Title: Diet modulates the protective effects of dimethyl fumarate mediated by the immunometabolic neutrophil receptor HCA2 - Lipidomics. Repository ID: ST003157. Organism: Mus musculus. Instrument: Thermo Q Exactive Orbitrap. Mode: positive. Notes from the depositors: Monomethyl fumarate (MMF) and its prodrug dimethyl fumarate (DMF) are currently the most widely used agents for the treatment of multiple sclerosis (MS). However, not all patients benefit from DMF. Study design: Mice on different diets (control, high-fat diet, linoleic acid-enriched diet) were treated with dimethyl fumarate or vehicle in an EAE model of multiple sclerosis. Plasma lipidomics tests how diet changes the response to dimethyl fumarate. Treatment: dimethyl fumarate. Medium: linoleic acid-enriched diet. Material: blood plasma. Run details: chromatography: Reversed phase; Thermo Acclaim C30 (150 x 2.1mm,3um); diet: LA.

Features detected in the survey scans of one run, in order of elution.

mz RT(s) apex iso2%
1959.943 630 5.4e6 -
907.608 630 5.2e6 -
1674.156 630 4.8e6 29
1528.169 630 4.2e6 108
821.621 630 3.2e6 -
627.535 634 1.2e7 -
1586.136 634 8.5e6 55
2302.227 634 8.1e6 -
1649.154 634 6.2e6 65
760.351 634 3.6e6 -
2291.734 637 1.0e7 -
2282.246 637 9.2e6 -
1547.622 637 8.4e6 -
1531.653 637 7.9e6 -
1521.370 637 6.7e6 -
1151.869 637 5.6e6 -
1910.941 637 3.6e6 -
2697.538 637 2.3e6 -
761.145 637 2.0e6 -
1913.958 641 9.9e6 -
2301.722 641 9.4e6 -
1924.451 641 8.9e6 -
1544.662 641 7.4e6 -
2306.250 641 6.2e6 -
760.453 641 5.5e6 -
824.615 641 4.7e6 -
2684.027 641 2.6e6 -
1921.933 641 2.6e6 -
2327.734 645 9.2e6 -
2318.246 645 7.8e6 -
2328.234 645 7.3e6 -
1936.445 645 7.2e6 68
1925.955 645 6.7e6 -
1926.467 645 6.4e6 -
1935.945 645 6.3e6 106
2330.750 645 6.2e6 -
2318.755 645 5.8e6 -
1948.952 645 5.2e6 -
1948.447 645 5.1e6 -
2314.730 645 4.8e6 -
2342.756 645 4.4e6 -
1555.652 645 4.2e6 -
686.200 649 1.0e7 -
783.638 649 9.4e6 -
2357.771 649 5.3e6 -
2352.740 649 5.0e6 -
1963.470 649 4.8e6 -
1581.665 649 3.9e6 -
603.535 653 8.1e6 -
1999.974 653 7.8e6 81
2000.475 653 7.6e6 52
792.557 653 7.3e6 -
2393.776 653 7.2e6 -
2402.761 653 7.0e6 -
2390.751 653 5.3e6 -
2403.259 653 4.6e6 -
2415.258 653 4.3e6 -
1480.886 653 3.9e6 -
1579.150 653 3.1e6 -
2395.289 653 3.1e6 -
820.585 653 1.4e6 -
1189.881 653 1.1e6 -
2428.770 656 1.3e7 -
2440.769 656 1.1e7 -
2431.790 656 1.0e7 -
757.624 656 8.8e6 -
2430.277 656 8.7e6 -
2404.771 656 8.3e6 103
2022.968 656 7.3e6 -
2011.969 656 5.6e6 -
2027.001 656 4.9e6 -
1609.200 656 4.4e6 -
2443.275 656 4.4e6 -
1606.678 656 3.9e6 -
1612.150 656 3.8e6 -
2010.467 656 3.7e6 -
2414.766 656 3.3e6 -
2027.977 656 2.7e6 -
821.589 656 2.2e6 -
2039.478 656 1.9e6 -
2401.753 656 1.7e6 -
2453.773 659 1.3e7 -
2036.481 659 1.3e7 -
770.607 659 1.3e7 -
1631.179 659 9.3e6 -
2048.478 659 8.9e6 -
1226.387 659 6.4e6 -
2427.269 659 6.2e6 -
2035.467 659 5.5e6 -
1619.686 659 5.3e6 -
862.630 659 3.7e6 -
796.618 663 9.7e6 -
848.618 663 3.6e6 -
1214.384 663 3.1e6 -
1580.198 663 1.9e6 -
1699.167 667 1.1e7 -
1698.155 667 5.8e6 -
748.588 667 3.2e6 -
577.517 667 3.1e6 -
2460.769 670 6.2e6 -
